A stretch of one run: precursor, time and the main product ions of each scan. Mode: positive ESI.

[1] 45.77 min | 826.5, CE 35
663.4 1.87
615.2 1.29
535.3 6.18
534.3 27.49
533.3 100.00
315.2 1.02

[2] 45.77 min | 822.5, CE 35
813.7 29.22
813.1 100.00
810.2 21.04
804.7 56.79
799.3 22.31
739.6 29.79
739.0 41.53
733.9 48.51
725.2 25.54
703.5 23.02
702.5 27.37
691.2 19.09
685.3 29.64
682.7 71.53
677.0 40.48
669.9 27.25
668.9 24.19
664.4 18.52
649.3 19.59
591.7 25.29
569.2 18.52
555.0 56.84
553.7 95.41
511.4 19.87
495.3 60.11
488.0 41.04
433.3 23.45
421.3 47.73

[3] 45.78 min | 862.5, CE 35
778.4 4.76
777.3 6.39
720.4 1.38
719.3 2.05
700.4 1.90
699.4 2.26
566.3 20.47
565.3 49.29
538.4 34.59
537.2 100.00
481.2 2.48
454.2 1.80
453.2 5.47
395.2 1.52
375.2 1.34
347.3 1.73
319.3 1.76

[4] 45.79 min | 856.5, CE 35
806.6 1.14
659.3 21.79
645.3 11.74
644.5 3.17
627.3 91.06
613.1 26.54
595.3 100.00
577.4 1.47
471.2 7.10
381.4 2.78
353.2 3.99
349.2 3.69
321.3 2.18
275.3 2.03

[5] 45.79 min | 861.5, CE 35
777.3 7.65
719.3 1.84
699.4 3.39
566.3 1.25
565.2 49.37
538.3 1.65
537.2 100.00
481.3 3.45
453.2 4.37
395.2 1.09
347.2 2.33
319.2 1.12

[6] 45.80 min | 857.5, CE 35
839.5 3.77
825.5 4.80
812.8 2.04
797.5 6.83
771.4 2.87
769.2 4.09
723.5 2.03
660.4 20.75
659.5 11.34
646.5 7.78
645.7 5.22
645.1 4.76
628.3 98.73
627.4 31.40
614.4 31.47
613.4 19.97
596.3 100.00
595.3 19.25
565.2 36.38
534.3 2.21
533.3 35.52
472.4 3.44
471.2 2.64
382.1 2.78
381.0 2.69
354.3 2.91
353.2 2.64
321.0 3.14

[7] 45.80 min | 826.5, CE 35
663.5 1.87
561.3 1.25
535.2 7.29
534.2 31.27
533.2 100.00
505.3 2.78
371.2 1.27

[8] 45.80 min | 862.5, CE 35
778.3 6.09
777.3 5.98
720.4 1.66
719.3 2.07
700.4 2.31
699.4 1.99
566.3 23.77
565.2 51.51
538.2 38.13
537.2 100.00
482.2 1.01
481.1 2.81
454.2 2.18
453.3 4.79
375.2 1.00
347.3 1.61
319.2 1.69

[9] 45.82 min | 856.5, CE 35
659.3 24.96
645.2 13.21
644.6 1.39
627.2 92.63
613.3 21.07
612.7 5.43
595.3 100.00
577.3 1.45
471.3 6.74
459.2 1.25
381.3 2.30
353.4 4.20
349.2 4.31
321.2 2.04
275.3 2.52

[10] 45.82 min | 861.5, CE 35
777.4 9.47
719.4 2.99
705.4 1.12
699.4 3.12
566.3 1.94
565.3 52.83
538.3 3.18
537.2 100.00
481.3 2.03
453.1 5.58
395.2 1.52
375.2 1.39
347.3 1.49

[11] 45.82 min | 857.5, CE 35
839.5 2.61
825.4 3.76
797.5 6.44
771.3 2.14
715.1 2.61
677.3 2.35
660.4 25.00
659.5 5.31
646.1 11.13
645.2 6.27
628.3 94.04
627.4 35.08
614.3 33.42
613.0 8.48
596.4 100.00
595.4 36.43
565.3 17.53
533.2 25.37
472.3 4.64
471.2 5.10
439.7 2.61
381.5 3.45
354.3 3.02
353.0 4.45
349.2 2.13
347.3 2.25
321.0 2.53
275.4 3.10

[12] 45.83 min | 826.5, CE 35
663.3 1.75
561.3 2.01
535.2 7.09
534.2 30.18
533.2 100.00
506.2 1.39
505.3 4.13
371.2 1.28
315.2 1.35

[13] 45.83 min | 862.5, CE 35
778.4 8.47
777.3 6.74
720.3 2.73
719.2 1.34
700.3 2.53
699.3 1.74
566.3 36.25
565.3 49.00
538.2 66.36
537.2 100.00
482.3 1.21
481.2 3.40
454.2 1.94
453.3 5.64
395.1 1.30
376.4 1.03
375.3 1.98
347.1 1.11
319.1 1.31

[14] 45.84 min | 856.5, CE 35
807.2 1.28
789.0 1.31
659.3 24.16
645.4 9.00
644.7 6.77
627.3 93.41
613.2 28.56
595.2 100.00
577.5 1.82
471.3 6.49
381.2 2.86
353.2 5.69
349.1 3.66
321.2 2.18
275.4 2.55

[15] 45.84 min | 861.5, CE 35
777.3 7.84
719.4 2.13
699.5 2.68
566.2 1.95
565.3 54.54
538.2 2.36
537.2 100.00
481.3 3.40
453.2 6.74
395.2 1.22
375.2 1.19
347.2 1.72

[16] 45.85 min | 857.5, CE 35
825.4 6.67
797.3 3.85
790.3 1.86
772.0 1.71
759.4 2.59
695.4 1.34
660.4 27.12
659.5 6.96
646.1 16.72
644.8 1.76
628.3 86.87
627.3 19.25
614.2 26.20
613.0 6.93
596.3 100.00
595.3 30.79
578.4 4.03
565.3 18.60
533.3 15.00
472.4 4.22
471.4 2.96
457.6 1.41
354.1 2.49
353.2 4.92
350.3 2.44
349.2 3.46
322.2 3.26
275.3 4.04

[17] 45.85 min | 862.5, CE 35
778.4 4.43
777.3 6.93
720.5 1.30
719.4 1.77
700.5 1.17
699.4 2.77
566.3 18.97
565.3 52.39
538.2 33.81
537.2 100.00
481.2 2.82
454.1 1.61
453.2 5.63
395.1 1.21
375.3 1.21
347.2 2.03
319.3 1.60

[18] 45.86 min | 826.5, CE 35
664.4 3.17
646.3 1.34
562.3 4.71
561.2 1.28
535.3 10.86
534.2 100.00
533.2 96.09
506.3 4.65
505.2 4.82
465.2 1.11
372.3 1.27
371.3 1.22
315.2 2.64

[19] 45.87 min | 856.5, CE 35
789.1 1.32
659.4 24.51
645.5 8.43
644.8 4.46
627.3 100.00
613.3 26.59
612.7 4.09
595.2 95.51
577.4 1.52
471.3 8.49
459.3 1.63
381.3 3.78
353.2 4.51
349.3 4.68
321.3 3.03
275.3 2.62

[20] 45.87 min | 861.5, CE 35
777.3 7.82
719.4 2.47
699.3 2.73
566.3 2.35
565.3 55.76
538.3 2.83
537.2 100.00
481.2 3.21
453.1 5.76
395.2 1.07
381.2 1.03
375.2 1.37
347.3 2.67
319.4 1.10

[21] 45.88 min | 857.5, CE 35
839.7 3.89
825.4 18.63
798.2 5.27
797.4 12.81
789.6 3.84
769.6 3.34
695.4 2.37
677.6 1.93
660.4 21.81
659.3 4.75
646.2 13.05
645.6 4.45
628.4 100.00
627.3 28.64
614.2 23.84
613.3 12.17
596.3 97.46
595.2 37.38
565.3 36.91
533.3 31.52
522.8 1.90
472.2 3.80
471.2 2.53
381.2 3.16
353.2 2.00
349.1 3.69
322.2 2.02
321.3 5.38

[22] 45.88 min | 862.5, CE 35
778.3 9.74
777.3 5.12
720.3 1.79
719.3 1.43
706.2 1.13
700.5 2.70
699.4 1.37
567.2 1.27
566.3 47.14
565.3 48.75
539.3 1.87
538.2 72.71
537.2 100.00
482.2 2.31
481.1 3.06
454.3 3.24
453.1 8.08
403.4 1.27
395.2 2.03
375.5 1.33
348.3 1.89
347.3 1.82
320.4 1.06
319.2 2.01

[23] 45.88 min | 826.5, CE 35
808.7 1.05
752.1 1.16
664.4 1.55
663.4 1.85
646.6 1.16
562.4 2.62
561.4 2.51
535.3 18.82
534.2 100.00
533.2 98.68
506.3 4.11
505.3 7.67
372.2 1.12
371.3 1.91
316.3 1.10
315.3 1.83

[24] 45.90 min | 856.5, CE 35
797.5 1.82
659.3 22.42
645.3 11.83
644.4 1.67
627.3 91.26
613.2 23.58
612.5 3.12
595.2 100.00
471.3 8.18
381.2 4.20
353.3 5.12
349.3 2.59
321.1 2.13
275.3 2.58

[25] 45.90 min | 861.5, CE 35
777.3 8.32
719.3 2.56
705.4 1.34
699.4 3.25
566.2 1.42
565.3 51.61
538.4 2.47
537.2 100.00
481.1 3.15
453.2 5.31
375.1 1.01
347.3 1.61

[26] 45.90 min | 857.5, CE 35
839.4 3.39
825.5 14.79
798.1 3.43
797.4 12.36
790.0 2.81
759.1 6.02
695.5 4.84
660.3 31.79
659.2 7.83
646.6 8.07
645.9 13.50
645.3 8.47
628.4 93.75
627.5 36.18
614.4 27.88
613.5 21.97
596.4 100.00
595.5 58.30
565.3 38.09
533.3 38.11
505.3 2.57
472.3 6.69
471.3 4.00
445.5 2.29
354.3 2.82
350.2 3.01
321.2 7.13
275.2 2.84

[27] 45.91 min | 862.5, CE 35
778.4 3.78
777.3 6.63
719.3 2.38
700.4 1.44
699.4 2.05
566.3 16.50
565.2 53.91
538.2 32.23
537.2 100.00
481.1 2.59
454.3 1.86
453.2 6.40
375.2 1.10
347.3 1.66
319.2 1.55

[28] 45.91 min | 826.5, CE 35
664.4 1.50
663.5 1.20
562.4 2.07
561.3 3.08
535.4 3.83
534.2 68.02
533.2 100.00
506.3 2.83
505.2 4.38
371.3 1.36
315.2 1.90

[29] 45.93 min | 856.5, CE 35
806.4 1.19
797.5 1.95
789.2 1.31
659.3 21.90
645.4 10.25
644.7 2.89
627.3 86.62
613.3 24.74
612.5 4.03
595.3 100.00
577.3 1.87
471.3 6.38
381.3 2.34
353.2 5.37
349.3 2.05
321.2 3.43
293.1 1.04
275.4 2.23

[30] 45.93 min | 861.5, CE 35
777.3 8.74
719.5 2.40
699.5 2.93
566.4 1.47
565.3 55.76
538.2 3.81
537.2 100.00
481.2 2.96
453.1 4.70
375.2 1.08
347.3 1.45
319.3 1.55

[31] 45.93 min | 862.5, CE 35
778.3 9.31
777.4 5.13
762.5 1.15
720.4 2.19
719.3 1.46
700.5 3.76
699.4 2.27
566.4 38.16
565.3 55.13
539.3 1.79
538.3 61.96
537.2 100.00
482.3 1.39
481.2 2.69
454.2 2.90
453.1 6.41
395.3 1.46
375.2 1.30
348.2 1.12
347.2 2.44
319.3 1.72

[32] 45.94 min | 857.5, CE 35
839.4 11.21
829.5 3.00
825.6 22.17
807.6 2.73
798.4 8.79
797.5 21.31
715.6 5.62
695.5 3.69
660.4 30.96
659.5 2.91
646.3 18.58
645.4 11.46
639.6 2.93
628.4 98.29
627.5 38.87
614.2 28.96
613.3 12.79
596.3 100.00
595.4 47.31
565.3 61.08
534.1 4.95
533.2 50.00
532.6 6.54
505.4 3.88
472.3 9.91
353.3 5.09
322.2 4.33
321.1 3.98

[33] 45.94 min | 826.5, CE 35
664.5 1.07
663.4 1.32
561.4 1.62
535.3 4.00
534.2 49.44
533.2 100.00
506.3 1.71
505.2 3.57
371.3 1.08
315.1 1.52

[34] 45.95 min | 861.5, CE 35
777.3 9.36
719.4 4.16
699.5 2.98
681.5 1.07
566.4 2.65
565.3 53.22
538.3 3.72
537.2 100.00
481.2 2.49
453.1 4.93
347.2 1.63
319.2 1.04

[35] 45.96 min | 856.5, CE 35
806.6 1.53
797.5 4.63
659.3 25.22
645.5 8.51
644.8 8.78
627.3 91.99
613.1 28.91
595.3 100.00
577.5 2.01
565.4 2.08
563.3 1.98
533.3 3.19
531.4 1.02
471.3 8.31
381.2 1.59
353.3 4.63
349.2 3.41
321.2 2.49
275.3 1.84

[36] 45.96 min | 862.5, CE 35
778.4 9.53
777.4 5.57
762.3 1.02
720.5 2.38
719.4 2.35
700.3 3.10
699.4 1.99
681.5 1.02
567.2 1.43
566.3 35.57
565.3 52.44
539.3 1.58
538.3 69.87
537.2 100.00
482.2 1.93
481.2 2.18
454.2 2.36
453.1 6.60
409.2 1.19
375.3 1.37
347.3 1.70

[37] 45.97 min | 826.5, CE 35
663.4 1.32
561.2 1.50
535.4 1.47
534.2 34.64
533.2 100.00
505.2 2.92
371.2 1.21
315.1 1.14

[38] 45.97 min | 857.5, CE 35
839.5 14.95
838.9 3.14
825.5 26.90
798.5 10.85
797.4 28.49
759.1 6.06
743.0 2.76
719.3 2.64
715.3 3.13
695.4 5.76
660.4 16.56
659.7 6.67
646.3 13.53
645.5 8.95
628.3 73.00
627.1 7.28
614.0 11.92
605.3 2.62
596.3 59.57
595.4 25.78
566.4 3.04
565.2 100.00
535.2 2.87
534.3 4.74
533.2 84.08
472.3 3.38
471.2 3.93
350.4 2.81

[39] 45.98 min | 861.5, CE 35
777.5 8.89
719.5 2.33
699.4 2.93
566.3 1.49
565.3 56.25
538.3 2.10
537.2 100.00
481.2 1.86
453.2 5.17
347.2 1.41
319.2 1.23

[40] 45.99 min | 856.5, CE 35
838.4 2.17
821.0 1.10
797.6 2.96
789.1 1.07
659.3 23.91
645.4 12.51
644.8 7.65
627.3 89.70
613.2 24.01
612.3 2.06
595.2 100.00
565.3 3.79
564.2 1.70
563.2 4.58
533.3 6.70
531.2 1.33
471.4 7.06
381.2 4.52
353.3 4.39
349.2 4.64
321.3 5.27
293.1 1.22
275.1 2.57
247.3 1.27

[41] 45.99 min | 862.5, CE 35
778.4 7.88
777.4 5.07
720.4 2.37
719.4 1.82
700.4 1.67
699.4 1.85
566.3 30.91
565.3 50.54
539.3 1.18
538.2 56.98
537.2 100.00
481.2 2.08
454.2 2.84
453.2 6.61
347.3 1.52
319.3 1.52

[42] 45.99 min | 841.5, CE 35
823.3 100.00
813.5 1.81
772.5 1.16
771.4 2.05
743.3 14.93
729.4 3.67
679.4 2.24
549.3 34.62
533.3 50.49
531.3 11.77
451.2 2.47
331.2 1.80

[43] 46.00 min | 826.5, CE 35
663.4 1.53
534.2 30.96
533.2 100.00
505.2 1.38
315.3 1.25

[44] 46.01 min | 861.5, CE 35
777.4 6.62
719.3 2.88
705.4 1.42
699.4 3.32
566.3 3.17
565.3 51.42
538.2 2.75
537.2 100.00
481.2 1.43
453.2 5.57
403.3 1.04
347.2 1.56

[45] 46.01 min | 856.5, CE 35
838.1 2.81
825.4 1.22
797.3 7.63
789.4 1.50
677.1 1.63
659.3 31.52
645.3 17.63
644.7 3.52
627.4 100.00
613.2 28.44
612.6 4.07
595.2 93.51
577.3 2.70
566.3 1.06
565.4 6.53
564.3 3.22
563.3 5.60
560.5 1.42
534.4 2.74
533.4 11.76
532.8 2.09
531.3 2.39
471.3 6.06
381.3 3.01
353.3 5.61
349.2 5.45
321.3 4.30
275.3 1.94

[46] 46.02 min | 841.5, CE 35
823.3 100.00
813.5 1.76
772.3 1.53
771.5 2.29
743.4 13.31
729.4 2.82
679.4 2.21
661.4 1.41
605.4 1.07
549.2 40.43
533.3 41.33
531.3 12.56
451.2 2.23
331.2 1.94

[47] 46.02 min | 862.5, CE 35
832.5 1.68
778.3 4.48
777.3 3.69
719.6 1.25
700.5 3.06
699.3 1.99
566.3 31.57
565.3 49.07
538.3 50.93
537.3 100.00
482.3 1.03
481.1 1.21
454.3 2.12
453.2 6.57
395.2 1.36
375.3 1.37
347.2 1.33
319.3 1.22

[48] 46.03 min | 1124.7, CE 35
1106.6 25.02
1105.7 10.62
1096.6 3.30
1095.8 1.42
1067.7 1.18
1066.6 100.00
1065.6 38.62
1062.7 1.66
1038.6 3.29
1037.7 1.55
995.6 7.28
994.6 2.76
949.7 1.60
899.7 1.40
898.8 1.04
864.5 1.61
863.5 1.35

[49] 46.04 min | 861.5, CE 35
831.4 1.73
777.4 5.11
761.3 1.06
719.4 1.87
699.4 3.45
566.2 2.80
565.3 50.59
538.4 3.18
537.2 100.00
535.2 1.89
507.3 1.01
453.2 4.27
395.3 1.06
375.3 1.34
347.3 1.62
319.1 1.15

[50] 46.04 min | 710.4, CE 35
691.6 27.76
682.4 17.96
679.3 7.31
678.4 12.27
650.4 8.48
638.2 8.99
625.4 12.68
606.2 10.76
598.4 100.00
593.4 38.72
589.2 14.18
566.6 19.02
538.5 17.94
514.9 13.78
511.3 13.06
507.2 13.34
496.5 13.94
495.8 51.42
456.3 9.56
455.3 27.86
425.6 9.81
410.4 14.92
390.3 6.13
375.3 12.66
362.2 21.64
261.2 7.40
245.1 9.95
241.3 14.84

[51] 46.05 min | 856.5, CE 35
838.3 4.05
806.2 1.98
798.6 1.25
797.3 2.86
789.3 1.97
695.4 1.35
677.4 2.34
659.4 30.52
645.3 21.52
644.5 2.74
627.3 100.00
613.1 23.45
612.1 1.81
595.3 87.84
577.3 2.73
565.3 10.90
564.2 1.79
563.2 6.51
534.4 4.20
533.2 17.00
531.3 2.93
471.3 6.78
381.2 4.50
353.2 6.73
349.3 4.38
321.2 2.92
293.3 1.28
275.2 3.09

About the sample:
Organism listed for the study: Arabidopsis thaliana
Acquired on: LTQ-FT (Thermo Fisher Scientific)
This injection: isolate: KDRI2022_SE20_AT0001; tissue: leaf; genotype: wild-type
Dataset: Arabidopsis thaliana leaf metabolite analysis for a software test
